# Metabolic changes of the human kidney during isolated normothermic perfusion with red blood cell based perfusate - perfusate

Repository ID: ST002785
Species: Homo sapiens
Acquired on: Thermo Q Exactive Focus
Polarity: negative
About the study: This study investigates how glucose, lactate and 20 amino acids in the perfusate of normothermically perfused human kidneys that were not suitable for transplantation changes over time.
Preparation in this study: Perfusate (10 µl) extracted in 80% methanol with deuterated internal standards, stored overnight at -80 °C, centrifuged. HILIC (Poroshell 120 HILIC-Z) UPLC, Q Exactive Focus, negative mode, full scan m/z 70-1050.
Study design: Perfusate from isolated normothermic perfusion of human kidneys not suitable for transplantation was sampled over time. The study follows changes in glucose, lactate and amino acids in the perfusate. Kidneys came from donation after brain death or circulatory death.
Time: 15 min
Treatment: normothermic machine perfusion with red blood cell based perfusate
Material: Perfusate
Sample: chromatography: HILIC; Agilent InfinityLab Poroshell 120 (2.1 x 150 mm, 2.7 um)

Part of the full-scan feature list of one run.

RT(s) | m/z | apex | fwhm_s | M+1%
120 | 537.489 | 7.9e4 | 1 | -
120 | 363.209 | 7.0e4 | 2 | -
120 | 567.535 | 6.5e4 | 1 | -
120 | 133.992 | 5.6e4 | 4 | -
120 | 270.798 | 5.2e4 | 8 | -
120 | 295.108 | 5.1e4 | 6 | -
120 | 154.947 | 4.6e4 | 6 | -
121 | 343.285 | 2.1e5 | 3 | -
121 | 511.473 | 2.1e5 | 2 | -
121 | 539.505 | 1.8e5 | 2 | -
121 | 427.379 | 1.8e5 | 3 | -
121 | 349.205 | 1.3e5 | 2 | -
121 | 124.991 | 1.2e5 | 7 | -
121 | 225.070 | 1.2e5 | 2 | -
121 | 542.318 | 1.1e5 | 2 | -
121 | 365.236 | 9.9e4 | 2 | -
121 | 179.057 | 9.5e4 | 4 | -
121 | 337.205 | 8.9e4 | 2 | -
121 | 210.842 | 8.7e4 | 23 | -
121 | 268.801 | 8.2e4 | 20 | -
121 | 152.002 | 7.6e4 | 3 | -
121 | 340.203 | 7.2e4 | 7 | -
121 | 297.279 | 7.1e4 | 3 | -
121 | 137.024 | 7.0e4 | 2 | -
121 | 279.994 | 5.4e4 | 2 | -
121 | 561.487 | 4.6e4 | 1 | -
121 | 343.220 | 4.3e4 | 2 | -
121 | 191.108 | 3.8e4 | 32 | -
121 | 278.995 | 2.8e5 | 2 | -
121 | 313.191 | 2.7e5 | 2 | -
121 | 349.352 | 2.5e5 | 2 | -
121 | 337.236 | 2.4e5 | 2 | 18
121 | 115.040 | 2.4e5 | 9 | -
121 | 225.007 | 2.3e5 | 3 | -
121 | 510.611 | 2.1e5 | 1 | -
121 | 239.201 | 2.0e5 | 2 | -
121 | 327.253 | 1.9e5 | 3 | -
121 | 313.386 | 1.8e5 | 2 | -
121 | 312.330 | 1.4e5 | 2 | -
121 | 301.238 | 1.4e5 | 5 | -
121 | 171.008 | 1.3e5 | 7 | -
121 | 323.189 | 1.2e5 | 2 | -
121 | 140.987 | 1.2e5 | 8 | -
121 | 309.174 | 1.2e5 | 7 | -
121 | 215.033 | 1.2e5 | 8 | -
121 | 118.933 | 1.1e5 | 8 | -
121 | 289.194 | 1.0e5 | 2 | -
121 | 251.352 | 8.8e4 | 2 | -
121 | 315.041 | 8.8e4 | 7 | -
121 | 289.341 | 8.6e4 | 2 | -
121 | 315.382 | 8.5e4 | 2 | -
121 | 421.330 | 8.4e4 | 3 | -
121 | 315.189 | 7.9e4 | 2 | -
121 | 341.269 | 7.6e4 | 4 | -
121 | 538.643 | 7.2e4 | 1 | -
121 | 509.749 | 6.4e4 | 1 | -
121 | 397.332 | 6.3e4 | 3 | -
121 | 250.112 | 6.3e4 | 7 | -
121 | 338.961 | 6.2e4 | 2 | -
121 | 233.918 | 5.9e4 | 13 | -
121 | 197.076 | 5.5e4 | 10 | -
121 | 434.892 | 5.0e4 | 5 | -
121 | 173.005 | 4.8e4 | 6 | -
121 | 365.209 | 4.6e4 | 3 | -
121 | 95.980 | 4.6e4 | 8 | -
121 | 299.223 | 4.4e4 | 3 | -
121 | 117.019 | 4.4e4 | 7 | -
121 | 197.031 | 4.4e4 | 6 | -
121 | 396.113 | 4.2e4 | 8 | -
121 | 187.028 | 3.7e4 | 2 | -
121 | 332.173 | 3.7e4 | 3 | -
121 | 181.072 | 3.3e4 | 2 | -
121 | 225.186 | 2.9e5 | 2 | 20
121 | 398.486 | 2.8e5 | 3 | 26
121 | 213.186 | 2.3e5 | 3 | -
121 | 332.915 | 1.8e5 | 9 | -
121 | 272.063 | 1.6e5 | 4 | -
121 | 243.992 | 1.4e5 | 2 | -
121 | 187.097 | 1.4e5 | 4 | -
121 | 280.992 | 1.3e5 | 2 | -
121 | 229.058 | 1.2e5 | 3 | -
121 | 336.374 | 1.2e5 | 2 | -
121 | 404.014 | 1.1e5 | 4 | -
121 | 217.061 | 1.1e5 | 7 | -
121 | 425.364 | 8.4e4 | 3 | -
121 | 326.048 | 8.1e4 | 6 | -
121 | 263.023 | 6.7e4 | 3 | -
121 | 214.047 | 6.7e4 | 3 | -
121 | 157.976 | 5.4e4 | 3 | -
121 | 313.238 | 5.4e4 | 6 | -
121 | 333.220 | 4.1e4 | 2 | -
121 | 123.021 | 3.7e4 | 8 | -
121 | 407.129 | 3.7e4 | 3 | -
121 | 201.983 | 3.4e4 | 11 | -
122 | 152.883 | 2.5e5 | 9 | -
122 | 150.886 | 2.2e5 | 10 | -
122 | 121.944 | 2.1e5 | 18 | -
122 | 116.004 | 1.8e5 | 10 | -
122 | 108.902 | 1.0e5 | 11 | -
122 | 145.050 | 9.6e4 | 3 | -
